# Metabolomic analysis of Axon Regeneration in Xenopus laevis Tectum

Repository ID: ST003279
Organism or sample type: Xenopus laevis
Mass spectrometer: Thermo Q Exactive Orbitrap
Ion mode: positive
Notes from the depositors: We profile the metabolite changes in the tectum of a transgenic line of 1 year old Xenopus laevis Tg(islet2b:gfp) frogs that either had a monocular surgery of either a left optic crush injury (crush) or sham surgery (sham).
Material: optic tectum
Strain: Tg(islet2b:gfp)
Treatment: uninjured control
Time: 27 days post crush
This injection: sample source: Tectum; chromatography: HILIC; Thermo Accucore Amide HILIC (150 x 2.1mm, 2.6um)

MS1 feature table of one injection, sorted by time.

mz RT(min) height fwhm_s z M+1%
119.126 4.15 1.0e6 31 - -
141.102 4.15 4.4e5 35 - -
182.128 4.15 3.4e5 28 - -
167.117 4.15 3.2e5 23 - -
88.112 4.15 2.5e5 39 - -
135.015 4.15 2.0e5 26 - -
99.092 4.15 1.9e5 37 - -
102.130 4.15 1.7e5 16 - -
580.406 4.15 1.7e5 19 - -
130.097 4.15 1.7e5 27 - -
135.114 4.15 1.6e5 14 - -
195.098 4.16 1.5e5 18 - -
554.391 4.16 1.4e5 16 - -
72.081 4.18 5.6e5 76 - -
67.030 4.18 1.5e5 93 - -
91.113 4.20 1.0e6 26 - -
101.071 4.20 4.3e5 84 - -
104.071 4.20 1.3e5 54 - -
572.296 4.23 1.5e5 23 - -
115.086 4.29 2.1e5 34 - -
295.128 4.29 1.8e5 25 - -
117.113 4.30 6.7e5 21 - -
296.209 4.30 4.5e5 19 1 16
268.131 4.30 4.0e5 17 - -
210.079 4.30 2.5e5 20 - -
322.240 4.30 2.2e5 20 - -
160.133 4.30 2.0e5 26 - -
212.152 4.30 1.6e5 22 - -
524.296 4.30 1.5e5 23 - -
227.105 4.30 1.4e5 22 - -
83.053 4.34 1.3e5 15 - -
427.244 4.36 2.0e5 14 - -
123.091 4.36 1.8e5 23 - -
246.169 4.36 1.4e5 15 - -
87.056 4.37 1.8e5 44 - -
167.154 4.39 3.5e5 10 - -
232.115 4.39 2.4e5 23 - -
97.076 4.41 8.7e5 10 - -
521.333 4.41 8.5e5 9 1 28
254.159 4.41 6.8e5 24 - -
485.357 4.41 5.9e5 10 1 33
168.113 4.41 5.5e5 34 - -
153.102 4.41 4.8e5 23 - -
131.081 4.41 4.4e5 22 - -
168.126 4.41 3.9e5 17 - -
237.029 4.41 2.3e5 22 - -
199.000 4.41 2.0e5 36 - -
109.076 4.41 2.0e5 25 - -
224.175 4.41 2.0e5 15 - -
169.133 4.41 1.9e5 21 - -
130.122 4.41 1.9e5 31 - -
441.331 4.41 1.8e5 9 - -
236.129 4.41 1.7e5 9 - -
352.181 4.41 1.7e5 35 - -
225.071 4.41 1.7e5 14 - -
254.140 4.41 1.6e5 14 - -
150.077 4.41 1.5e5 14 - -
200.165 4.41 1.4e5 9 - -
402.232 4.41 1.4e5 9 - -
284.206 4.41 1.4e5 9 - -
135.091 4.41 1.4e5 19 - -
171.112 4.41 1.3e5 13 - -
165.025 4.41 1.3e5 27 - -
129.102 4.43 1.1e6 43 - -
104.107 4.43 1.1e6 9 - -
134.081 4.43 4.6e5 13 - -
278.066 4.43 2.4e5 8 2 52
206.102 4.43 2.1e5 9 - -
83.064 4.43 1.7e5 9 - -
196.003 4.46 6.3e5 17 - -
139.086 4.46 5.6e5 13 1 9
181.028 4.46 3.6e5 13 - -
134.117 4.46 3.5e5 17 - -
157.097 4.46 2.7e5 16 - -
160.096 4.48 2.1e5 19 - -
169.097 4.48 1.5e5 15 - -
200.022 4.48 1.5e5 20 - -
168.122 4.48 1.3e5 36 - -
208.117 4.49 5.4e5 34 1 11
222.054 4.49 3.1e5 22 - -
178.107 4.49 2.5e5 24 - -
206.102 4.49 2.0e5 14 - -
302.195 4.49 1.6e5 19 - -
176.091 4.49 1.4e5 23 - -
77.071 4.49 1.3e5 19 - -
116.107 4.51 1.1e6 5 - -
114.091 4.51 1.3e5 70 - -
98.043 4.53 1.5e5 97 - -
120.055 4.55 2.8e5 24 - -
90.092 4.56 7.3e5 48 - -
153.090 4.56 6.2e5 4 - -
97.076 4.56 5.6e5 12 - -
79.990 4.56 5.0e5 16 - -
134.081 4.56 4.9e5 17 - -
82.066 4.56 1.8e5 28 - -
241.049 4.58 1.0e6 26 1 8
260.043 4.58 1.3e5 29 - -
124.097 4.62 2.2e5 89 - -
101.071 4.63 3.9e5 18 - -
104.118 4.69 9.1e5 4 - -
323.224 4.69 9.0e5 5 1 7
104.096 4.69 8.7e5 5 - -
104.111 4.69 7.6e5 5 - -
205.096 4.69 7.2e5 4 1 23
207.206 4.69 7.2e5 5 - -
148.113 4.69 6.1e5 4 - -
104.118 4.69 5.8e5 4 - -
256.299 4.69 5.6e5 4 - -
332.330 4.69 5.5e5 4 1 30
104.127 4.69 4.4e5 6 - -
298.309 4.69 3.7e5 4 - -
104.093 4.69 2.4e5 4 - -
104.088 4.69 2.3e5 4 - -
278.066 4.69 2.3e5 4 - -
104.114 4.69 2.2e5 5 - -
148.133 4.69 2.2e5 5 - -
104.084 4.69 2.2e5 6 - -
120.081 4.69 1.8e5 18 - -
198.136 4.69 1.7e5 7 - -
286.337 4.69 1.6e5 9 - -
576.408 4.69 1.5e5 5 - -
124.075 4.69 1.4e5 21 - -
160.096 4.69 1.4e5 19 - -
104.085 4.69 1.4e5 6 - -
104.129 4.69 1.2e5 13 - -
79.990 4.70 6.0e5 14 - -
197.000 4.70 2.5e5 12 - -
122.096 4.76 3.7e5 98 - -
167.089 4.77 2.5e5 6 - -
84.058 4.79 6.0e5 5 - -
83.060 4.79 5.0e5 14 - -
77.071 4.79 2.2e5 12 - -
83.069 4.79 1.6e5 5 - -
222.169 4.81 5.6e5 21 - -
83.056 4.81 1.6e5 7 - -
206.102 4.83 1.5e5 8 - -
104.135 4.88 3.1e5 4 - -
243.183 4.91 1.1e6 4 1 15
126.128 4.91 9.4e5 5 - -
256.299 4.91 3.3e5 9 - -
196.205 4.91 2.7e5 5 - -
120.102 4.91 2.3e5 22 - -
117.110 4.91 2.0e5 5 - -
104.705 4.91 1.4e5 7 - -
179.148 4.93 4.5e5 14 - -
304.299 4.93 4.5e5 5 1 22
332.330 4.93 4.3e5 3 - -
273.166 4.93 3.7e5 4 - -
253.211 4.93 3.6e5 5 - -
298.309 4.93 2.7e5 5 - -
173.128 4.93 2.2e5 5 - -
360.361 4.93 1.8e5 4 - -
278.066 4.93 1.7e5 4 - -
318.291 4.93 1.6e5 5 - -
300.325 4.93 1.4e5 6 - -
103.514 4.93 1.4e5 8 - -
217.104 4.93 1.3e5 5 - -
82.048 4.95 3.5e5 4 - -
104.118 5.02 8.6e5 4 - -
104.103 5.02 7.7e5 4 - -
105.113 5.02 7.1e5 4 - -
243.183 5.02 6.3e5 4 - -
104.096 5.02 6.3e5 4 - -
104.111 5.02 6.1e5 4 1 6
256.299 5.02 2.9e5 4 - -
273.166 5.02 2.8e5 4 1 11
176.164 5.02 2.8e5 7 - -
332.330 5.02 2.5e5 4 - -
304.299 5.02 2.4e5 4 1 24
298.309 5.02 2.3e5 4 - -
245.180 5.02 2.1e5 4 - -
278.066 5.02 1.9e5 4 - -
217.104 5.02 1.6e5 4 - -
300.325 5.02 1.4e5 4 - -
105.104 5.04 5.9e5 4 1 15
90.977 5.07 1.6e5 6 - -
104.136 5.07 1.4e5 7 - -
96.922 5.07 1.3e5 4 - -
137.118 5.09 2.9e5 8 - -
121.016 5.16 7.2e5 4 1 3
87.092 5.16 4.1e5 3 - -
179.148 5.16 4.1e5 5 - -
113.107 5.18 9.8e5 5 1 7
116.107 5.18 8.0e5 4 1 9
126.128 5.18 3.6e5 5 1 10
207.206 5.18 2.6e5 5 1 11
111.092 5.18 2.4e5 7 - -
243.183 5.18 2.4e5 4 1 11
256.299 5.18 2.2e5 5 1 21
176.164 5.18 2.0e5 6 1 13
304.299 5.18 2.0e5 4 1 25
298.309 5.18 1.8e5 5 1 18
332.330 5.18 1.7e5 5 1 32
253.211 5.18 1.3e5 6 - -
118.123 5.19 9.9e5 5 1 7
166.107 5.19 6.6e5 4 1 5
232.115 5.19 5.7e5 4 1 7
323.224 5.19 5.1e5 5 - -
132.003 5.19 5.1e5 7 - -
202.180 5.19 3.6e5 5 - -
